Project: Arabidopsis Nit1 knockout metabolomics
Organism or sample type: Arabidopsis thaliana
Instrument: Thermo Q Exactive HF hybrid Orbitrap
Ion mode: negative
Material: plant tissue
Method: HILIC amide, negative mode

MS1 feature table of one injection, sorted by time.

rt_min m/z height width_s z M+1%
5.19 61.987 1.6e7 3 - -
5.19 128.034 6.9e6 3 - -
5.23 341.085 1.8e7 4 1 12
5.23 128.034 6.6e6 8 - -
5.24 297.119 5.8e6 5 1 12
5.25 477.064 1.4e8 3 1 21
5.25 61.987 1.7e7 2 - -
5.25 96.959 6.0e6 3 - -
5.29 402.090 9.8e6 3 1 15
5.33 61.987 1.5e7 2 1 0
5.33 448.078 7.2e6 3 1 16
5.33 494.080 2.5e7 2 1 20
5.36 61.987 1.5e7 3 - -
5.44 339.072 1.5e8 6 1 16
5.44 223.061 2.6e7 6 1 12
5.44 61.987 8.2e6 1 - -
5.45 480.064 5.6e7 3 1 20
5.45 133.013 1.2e7 6 1 4
5.46 128.034 5.5e6 9 - -
5.48 61.987 9.2e6 2 - -
5.50 422.059 1.9e7 3 1 17
5.50 309.119 1.1e7 4 1 14
5.51 434.062 1.0e8 3 1 16
5.52 388.074 1.5e7 2 1 13
5.53 114.030 8.4e6 4 1 4
5.54 157.036 1.1e8 4 1 5
5.54 61.987 1.7e7 5 - -
5.54 97.003 5.7e6 4 1 4
5.54 61.987 1.8e7 3 - -
5.56 211.024 7.2e6 3 1 9
5.61 61.987 1.5e7 4 - -
5.62 309.119 1.6e7 5 1 13
5.62 128.034 5.0e6 6 - -
5.66 61.987 1.3e7 2 - -
5.69 61.987 1.5e7 7 - -
5.70 128.034 5.7e6 5 - -
5.72 96.959 5.5e6 2 - -
5.72 420.046 3.3e8 4 1 15
5.72 500.004 8.4e6 4 - -
5.73 96.959 4.9e6 2 - -
5.74 96.959 6.8e6 2 - -
5.80 61.987 1.4e7 3 - -
5.81 128.034 5.1e6 8 - -
5.82 61.987 1.5e7 5 - -
5.85 226.996 8.8e6 8 1 7
5.86 151.060 8.1e6 5 1 6
5.86 339.108 5.7e6 5 1 17
5.93 61.987 6.6e6 2 - -
5.95 339.072 3.2e8 5 1 17
5.95 223.061 1.8e8 5 1 12
5.95 679.153 3.4e7 4 1 32
5.95 531.100 1.1e7 7 1 21
5.95 149.023 5.1e6 5 1 8
5.97 437.040 6.9e6 3 1 15
5.98 61.987 8.0e6 5 - -
5.98 477.065 6.6e7 3 1 19
5.99 96.959 2.0e7 4 - -
5.99 224.866 1.2e7 2 - -
5.99 299.985 1.1e7 2 1 8
5.99 194.927 5.1e6 3 - -
6.01 447.054 1.7e8 2 1 19
6.04 406.031 3.3e7 2 1 13
6.08 61.987 1.3e7 2 - -
6.13 61.987 1.1e7 3 - -
6.15 254.015 2.2e7 9 1 7
6.15 61.987 1.4e7 2 - -
6.15 226.996 7.6e6 9 1 7
6.15 128.034 5.0e6 18 - -
6.23 194.049 2.6e9 4 1 6
6.23 389.106 2.6e8 3 1 13
6.23 79.956 2.2e7 4 - -
6.23 195.048 1.3e7 4 - -
6.24 79.955 5.2e6 4 - -
6.27 386.076 3.4e7 10 1 14
6.27 374.113 4.9e6 10 1 15
6.30 194.053 3.6e7 2 - -
6.30 283.103 7.2e6 3 1 10
6.31 61.987 8.9e6 4 - -
6.33 523.161 5.9e6 3 1 21
6.33 61.987 9.6e6 2 - -
6.34 663.209 6.3e6 2 1 30
6.36 61.987 9.2e6 3 - -
6.41 61.987 8.9e6 3 - -
6.44 339.109 1.8e7 5 1 19
6.45 546.177 4.9e6 3 1 25
6.47 254.015 1.5e7 14 - -
6.50 61.987 8.1e6 2 - -
6.52 61.987 1.0e7 4 - -
6.55 197.807 8.9e6 2 1 2
6.55 195.810 7.7e6 2 1 2
6.55 99.008 6.7e6 2 - -
6.56 351.120 5.6e7 2 1 18
6.56 339.072 1.7e7 4 1 17
6.56 330.047 1.1e7 2 1 13
6.56 162.838 1.1e7 5 - -
6.56 247.072 7.0e6 2 1 13
6.59 492.104 1.2e8 3 1 20
6.59 223.061 8.4e6 4 - -
6.59 427.161 5.7e6 2 1 22
6.60 339.109 1.7e7 5 1 19
6.61 337.104 1.0e7 3 1 15
6.61 61.987 7.9e6 2 - -
6.61 128.034 6.0e6 12 - -
6.65 194.049 2.6e7 6 - -
6.65 99.008 9.1e6 2 1 5
6.65 505.136 4.8e6 3 1 26
6.66 226.996 1.2e8 3 1 7
6.66 339.072 1.9e7 3 1 16
6.66 160.841 1.5e7 3 1 4
6.66 61.987 1.4e7 3 - -
6.66 343.067 1.1e7 2 1 16
6.66 223.061 1.1e7 2 1 11
6.66 128.034 1.0e7 8 1 6
6.66 173.008 8.1e6 3 1 7
6.66 158.045 7.4e6 6 1 8
6.66 142.998 5.7e6 3 1 6
6.66 208.985 5.2e6 2 1 6
6.66 191.019 5.1e6 3 1 5
6.66 89.023 4.6e6 2 1 4
6.66 134.894 4.6e6 6 - -
6.66 218.030 4.5e6 4 1 10
6.66 285.062 1.3e8 3 1 13
6.66 301.093 1.2e7 2 1 15
6.66 321.038 7.3e6 2 1 14
6.66 381.060 6.0e6 2 1 15
6.66 347.099 5.7e6 2 1 14
6.66 317.101 5.1e6 2 1 12
6.69 227.140 2.2e7 3 1 11
6.69 197.807 1.1e7 4 1 2
6.69 61.987 8.8e6 2 - -
6.69 195.810 8.4e6 4 - -
6.70 187.037 1.1e7 2 1 5
6.72 151.060 1.7e7 2 1 6
6.72 197.066 7.7e6 2 1 7
6.73 169.040 3.8e7 3 1 11
6.76 164.071 1.1e7 3 1 10
6.92 129.962 4.6e6 8 - -
6.92 296.882 3.5e7 8 - -
6.92 380.844 2.1e7 7 1 6
6.92 212.920 1.2e7 9 1 4
6.92 464.805 9.8e6 6 1 7
6.92 298.880 7.1e6 8 - -
6.92 548.767 6.0e6 6 - -
6.94 128.958 2.1e8 10 1 2
7.14 128.958 4.8e6 5 - -
7.22 61.987 4.7e6 3 - -
7.24 89.023 4.9e6 2 - -
7.29 61.987 8.7e6 2 - -
7.30 328.107 1.2e7 3 1 14
7.30 89.023 1.1e7 4 1 4
7.30 160.061 9.4e6 2 1 7
7.32 61.987 1.4e7 4 - -
7.38 158.045 9.0e6 16 - -
7.38 133.050 6.8e6 12 - -
7.38 244.119 5.2e6 6 1 11
7.39 89.023 2.1e7 4 - -
7.39 61.987 2.7e7 2 - -
7.41 61.987 4.0e7 4 - -
7.41 242.052 2.9e7 11 1 7
7.41 215.032 2.1e7 12 1 7
7.41 113.023 1.0e7 10 - -
7.41 143.034 6.1e6 11 1 6
7.41 119.034 5.9e6 8 1 5
7.42 179.055 5.4e7 11 1 7
7.42 225.061 9.9e6 11 1 8
7.42 71.013 9.2e6 7 1 4
7.42 161.045 8.6e6 11 - -
7.42 101.023 4.7e6 13 1 5
7.46 61.987 2.1e7 1 - -
7.46 212.059 4.7e6 3 1 6
7.48 61.987 2.0e7 2 - -
7.50 188.056 7.6e6 6 - -
7.51 61.987 2.7e7 2 - -
7.52 450.057 9.1e6 3 1 16
7.52 254.015 7.4e6 2 1 6
7.53 61.987 2.1e7 2 - -
7.55 61.987 1.4e7 2 - -
7.57 128.034 6.9e6 3 - -
7.58 71.013 4.9e6 3 - -
7.59 119.034 6.4e6 3 - -
7.60 112.984 4.0e7 4 1 2
7.60 101.023 5.3e6 3 1 4
7.61 225.061 1.7e7 4 1 7
7.61 71.013 6.8e6 4 1 3
7.61 161.045 6.2e6 7 1 8
7.61 115.002 4.7e6 3 - -
7.62 179.055 4.7e7 7 1 6
7.62 436.041 2.4e7 5 1 15
7.62 89.023 2.0e7 3 1 3
7.62 210.044 1.9e7 5 1 6
7.62 119.034 1.0e7 3 1 4
7.62 113.023 8.7e6 4 - -
7.62 101.023 6.5e6 4 - -
7.62 343.125 4.8e6 4 1 10
7.63 128.034 1.4e7 5 1 6
7.63 329.109 5.9e6 3 1 12
7.63 149.045 1.8e8 4 1 6
7.63 163.060 1.9e7 5 1 7
7.63 105.018 1.2e7 2 1 4
7.66 175.024 2.8e8 3 1 7
7.66 133.013 1.9e8 7 1 4
7.66 115.003 2.3e7 3 1 4
7.66 89.023 1.1e7 3 - -
7.66 325.078 6.9e6 3 1 13
7.68 61.987 1.1e7 4 - -
7.69 272.063 6.2e6 3 1 8
7.78 119.034 5.2e6 3 1 5
7.79 130.050 7.1e6 2 1 6
7.79 161.045 7.0e6 4 1 6
7.92 133.013 8.4e7 8 - -
7.95 61.987 6.6e6 6 - -
7.97 133.013 2.3e8 5 1 5
7.97 149.045 4.6e7 3 1 5
7.97 115.003 1.5e7 4 1 5
7.97 135.029 1.5e7 4 1 5
7.97 130.050 5.5e6 2 1 7
7.97 163.060 4.6e6 3 1 7
7.97 209.066 1.3e8 4 1 7
7.97 207.051 7.8e6 4 1 7
7.97 88.039 7.4e6 3 1 4
8.05 329.109 5.7e6 3 1 12
8.07 210.007 1.2e7 3 1 5
8.12 165.040 3.0e7 3 - -
8.12 305.045 1.8e7 4 1 11
8.12 179.055 1.2e7 4 - -
8.12 173.092 1.0e7 3 1 7
8.12 223.028 9.6e6 11 1 7
8.12 115.003 8.2e6 4 - -
8.12 110.984 6.7e6 5 1 1
8.12 147.029 6.2e6 9 1 5
8.12 191.019 5.5e6 8 1 7
8.13 118.050 5.8e7 4 1 4
8.14 116.034 9.0e6 2 1 4
8.14 208.061 8.0e6 3 - -
8.16 161.045 1.8e7 2 1 7
8.16 119.034 1.6e7 2 1 4
8.26 165.040 4.7e7 3 1 5
8.26 149.045 2.8e7 4 1 6
8.26 179.055 1.3e7 3 1 7
8.26 115.003 1.2e7 3 1 4
8.26 135.029 6.4e6 3 1 5
8.27 133.013 1.8e8 4 1 5
8.27 61.987 8.8e6 3 - -
8.27 173.092 5.1e6 2 1 9
8.28 191.055 2.6e7 11 1 8
8.28 235.046 5.3e6 17 1 9
8.32 387.115 1.4e8 3 1 15
8.32 404.105 5.8e7 4 1 13
8.32 341.109 4.8e7 3 1 13
8.32 475.131 1.2e7 4 1 18
8.32 683.226 7.7e6 3 1 29
8.32 507.157 6.9e6 4 1 17
8.32 551.184 4.7e6 4 1 19
8.33 231.931 5.6e6 10 - -
8.35 224.056 1.1e7 4 1 12
8.35 566.173 6.3e6 3 1 28
8.38 313.114 5.0e6 4 1 10
8.41 189.087 1.5e7 4 1 8
8.45 209.066 2.4e7 4 1 8
8.45 179.055 1.2e7 5 1 5
8.45 237.061 1.0e7 2 1 10
8.45 147.029 4.9e6 6 - -
8.45 145.061 5.7e8 2 - -
8.45 165.040 6.6e7 5 1 6
8.45 127.050 2.2e7 2 - -
8.45 115.003 1.0e7 5 1 4
8.45 134.016 6.5e6 5 - -
8.47 61.987 2.4e7 4 - -
8.47 302.101 1.2e7 4 1 9
8.47 245.043 2.0e8 2 1 7
8.47 128.034 2.3e7 3 1 4
8.47 402.165 2.3e7 3 1 12
8.47 146.058 9.5e6 3 1 5
8.48 145.061 1.4e9 2 1 6
8.48 127.050 5.6e7 2 1 6
8.48 291.131 2.0e7 3 1 10
8.49 150.092 9.0e6 2 - -
8.50 146.045 1.2e8 2 1 6
8.50 116.034 5.6e6 2 - -
8.51 337.078 1.5e8 3 1 13
8.51 245.034 6.6e6 3 - -
8.51 190.035 5.0e6 4 1 5
8.52 132.040 4.0e7 1 - -
8.54 175.046 1.4e8 3 1 5
8.54 351.102 1.1e8 3 1 8
8.54 104.034 9.8e7 1 1 4
8.54 132.040 7.2e7 2 1 4
8.54 72.008 9.1e6 3 1 1
8.55 89.034 4.2e7 4 1 2
8.55 177.040 1.5e7 4 1 7
8.55 305.045 9.4e6 5 1 12
8.55 191.019 8.7e6 6 1 8
8.55 74.023 4.9e6 2 - -
8.56 104.034 1.1e8 3 1 3
8.56 133.013 1.0e8 4 - -
8.56 147.029 5.1e6 8 - -
8.56 191.056 2.0e7 4 1 8
8.56 251.041 4.8e6 5 1 13
8.60 165.040 6.7e7 4 1 6
8.60 195.050 2.7e7 8 1 7
8.60 61.987 2.2e7 2 - -
8.60 115.003 8.2e6 8 1 4
8.60 89.034 5.6e6 2 - -
8.61 131.045 6.2e8 2 1 4
8.61 113.034 6.8e7 2 1 0
8.61 114.019 3.0e7 3 1 4
8.61 61.987 1.9e7 2 - -
8.61 95.024 8.3e6 2 1 4
8.61 263.100 6.7e6 3 1 11
8.63 133.013 9.6e7 8 - -
8.64 128.034 2.4e7 1 1 10
8.64 61.987 7.1e6 2 - -
8.65 292.068 5.5e6 2 1 11
8.65 146.045 8.5e8 3 1 6
8.65 102.055 3.6e7 3 1 5
8.65 149.064 1.9e7 2 1 4
8.67 315.081 4.7e6 3 1 11
8.68 146.050 4.8e6 4 - -
8.71 174.088 3.3e7 3 1 7
8.71 131.082 1.5e7 3 1 5
8.71 61.987 1.3e7 4 - -
8.71 207.051 1.2e7 9 - -
8.71 349.184 7.2e6 2 1 11
8.72 225.061 1.8e7 4 1 7
8.72 262.057 6.1e6 7 1 10
8.75 214.048 1.1e7 3 1 6
8.80 61.987 1.9e7 3 - -
8.81 165.040 1.0e8 5 1 5
8.81 149.045 3.5e7 5 1 5
8.81 131.045 1.5e7 3 1 5
8.81 179.055 1.3e7 5 1 7
8.81 209.066 9.9e6 5 1 7
8.81 332.084 9.9e6 2 1 10
8.81 145.061 7.6e6 5 1 4
8.81 237.061 7.4e6 5 1 8
8.81 269.088 6.0e6 2 1 11
8.81 306.077 5.3e6 2 1 12
8.81 135.029 5.1e6 5 1 4
8.81 61.987 2.9e7 4 - -
8.81 404.105 5.1e6 5 1 13
8.85 124.983 5.6e6 6 - -
8.95 306.077 2.7e7 3 1 10
8.95 267.072 5.3e6 3 1 10
9.02 242.078 3.2e7 3 1 10
9.06 135.029 3.1e7 3 - -
9.07 207.014 9.5e6 4 1 6
9.07 207.051 1.9e7 3 1 8
9.08 132.029 3.0e8 3 1 0
9.08 135.029 3.5e7 2 1 5
9.08 135.048 2.9e7 4 1 4
9.08 88.039 1.7e7 2 1 3
9.08 133.032 1.4e7 3 1 15
9.08 115.003 6.7e6 4 1 4
9.10 195.050 9.0e7 5 1 6
9.10 191.019 1.1e7 6 1 6
9.11 165.040 4.6e7 3 - -
9.11 133.013 2.9e7 3 - -
9.11 236.023 1.9e7 3 1 7
9.12 187.119 7.5e6 2 1 7
9.12 228.064 7.3e6 4 1 7
9.13 96.968 1.0e8 1 - -
9.17 96.968 2.4e8 6 1 0
9.17 194.946 2.0e8 5 1 0
9.17 176.935 9.9e7 5 1 0
9.17 78.958 2.7e7 6 - -
9.17 292.924 2.7e7 6 - -
9.27 135.029 1.8e7 2 1 7
9.29 135.029 2.7e7 1 1 4
9.32 133.013 2.4e7 5 1 4
9.32 191.019 8.1e6 5 1 7
9.34 61.987 6.7e6 10 - -
9.35 96.968 2.4e7 2 - -
9.36 404.105 4.9e6 2 1 13
9.37 154.061 4.5e7 3 1 7
9.39 173.104 5.5e8 3 1 7
9.39 131.082 5.3e7 3 1 5
9.39 347.216 4.5e7 3 1 13
9.39 521.328 1.6e7 3 1 19
9.39 567.334 7.6e6 3 1 26
9.39 393.222 7.5e6 3 1 14
9.39 174.101 7.4e6 3 1 6
9.39 156.077 5.8e6 3 1 7
9.40 165.040 7.3e7 9 1 5
9.40 195.050 6.0e7 6 1 7
9.40 149.045 7.1e6 8 - -
9.44 259.023 5.5e6 3 1 6
9.46 61.987 8.2e6 7 - -
9.46 566.158 6.1e6 2 1 21
9.48 133.013 2.8e7 4 - -
9.49 145.097 1.4e7 3 1 7
9.53 132.029 1.2e7 5 1 4
9.54 131.082 3.2e7 2 1 0
9.54 154.061 6.2e6 2 - -
9.55 61.987 1.6e7 3 - -
9.55 149.045 8.2e6 4 1 5
9.55 258.039 6.2e6 2 1 6
9.56 133.013 3.9e7 8 1 4
9.62 61.987 6.9e6 4 - -
9.72 259.023 1.7e7 4 1 7
9.73 221.030 5.5e6 13 1 7
